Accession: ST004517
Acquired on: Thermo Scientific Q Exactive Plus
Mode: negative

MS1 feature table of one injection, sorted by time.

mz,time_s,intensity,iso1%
356.1717,743,1.4e5,-
1045.5987,743,1.2e5,60
999.6446,743,1.2e5,58
1107.6511,743,8.9e4,89
1185.4792,744,8.8e5,60
627.2949,744,7.9e5,37
691.2430,744,7.4e5,46
131.5193,744,2.8e5,-
447.0828,744,2.4e5,-
637.1560,744,2.4e5,-
131.6308,744,1.8e5,-
147.8312,744,1.6e5,-
586.3423,744,1.3e5,33
232.9313,744,1.2e5,-
885.5525,744,1.1e5,-
131.5169,744,1.1e5,-
486.0941,744,1.1e5,-
429.2314,744,9.7e4,-
681.1805,744,8.2e4,-
493.3172,745,6.2e5,27
637.3237,745,4.6e5,42
257.1759,745,4.3e5,9
1043.7087,745,2.5e5,56
433.3185,745,1.5e5,-
447.3111,745,1.5e5,-
533.3485,745,1.5e5,-
698.3164,745,1.2e5,32
379.2489,745,1.2e5,-
1123.4437,745,9.9e4,-
487.3435,745,9.4e4,-
1027.7138,745,9.4e4,55
443.0884,746,9.2e5,20
506.0841,746,6.4e5,-
727.1871,746,4.1e5,49
463.3064,746,2.9e5,-
495.2790,746,2.5e5,28
771.2363,746,2.5e5,33
528.1045,746,2.2e5,-
991.3828,746,1.9e5,43
511.2739,746,1.9e5,-
377.2001,746,1.5e5,-
1035.4112,746,1.3e5,-
411.2155,746,1.3e5,-
700.1517,746,1.3e5,-
681.2878,746,7.7e4,46
132.8678,747,3.8e5,-
815.2635,747,2.6e5,43
859.3159,747,2.3e5,41
903.3445,747,2.1e5,-
947.3548,747,1.5e5,-
213.1496,747,1.4e5,-
136.8631,747,1.0e5,-
520.3649,747,8.3e4,-
213.1860,747,9.8e5,14
430.2961,747,5.9e5,30
513.2893,747,4.8e5,26
144.1029,747,2.8e5,-
191.1078,747,2.2e5,-
188.0928,747,2.2e5,-
259.1915,747,2.1e5,-
535.2913,747,2.1e5,-
948.6432,747,2.0e5,-
507.2782,747,1.9e5,27
470.2738,747,1.4e5,30
549.2889,747,7.8e4,-
305.1758,748,7.6e5,17
351.1813,748,3.8e5,-
355.2966,748,3.2e5,-
524.3508,748,3.1e5,30
567.2995,748,1.5e5,38
417.0953,749,8.3e5,15
513.3255,749,3.9e5,21
215.1652,749,2.9e5,-
507.3327,749,1.5e5,40
343.2126,749,9.4e4,-
480.0909,749,9.3e4,-
374.2182,749,8.5e4,-
187.8611,749,1.6e5,-
237.1497,749,1.3e5,-
481.2630,749,1.2e5,-
379.2107,749,8.4e4,-
487.2370,749,8.1e4,-
509.3484,749,7.7e4,-
481.3171,750,6.9e5,30
433.2594,750,4.4e5,29
506.3484,750,1.9e5,-
554.3485,750,1.1e5,-
397.3183,750,9.0e4,-
239.1654,750,7.6e4,-
313.2385,751,7.8e5,20
327.0874,751,2.8e5,-
395.2438,751,2.7e5,-
356.2078,751,2.1e5,-
328.2315,751,1.3e5,-
146.9659,752,9.7e5,-
457.2571,752,7.5e5,28
362.2913,752,4.7e5,-
779.5689,752,4.6e5,50
474.2856,752,3.5e5,22
447.3113,752,3.2e5,-
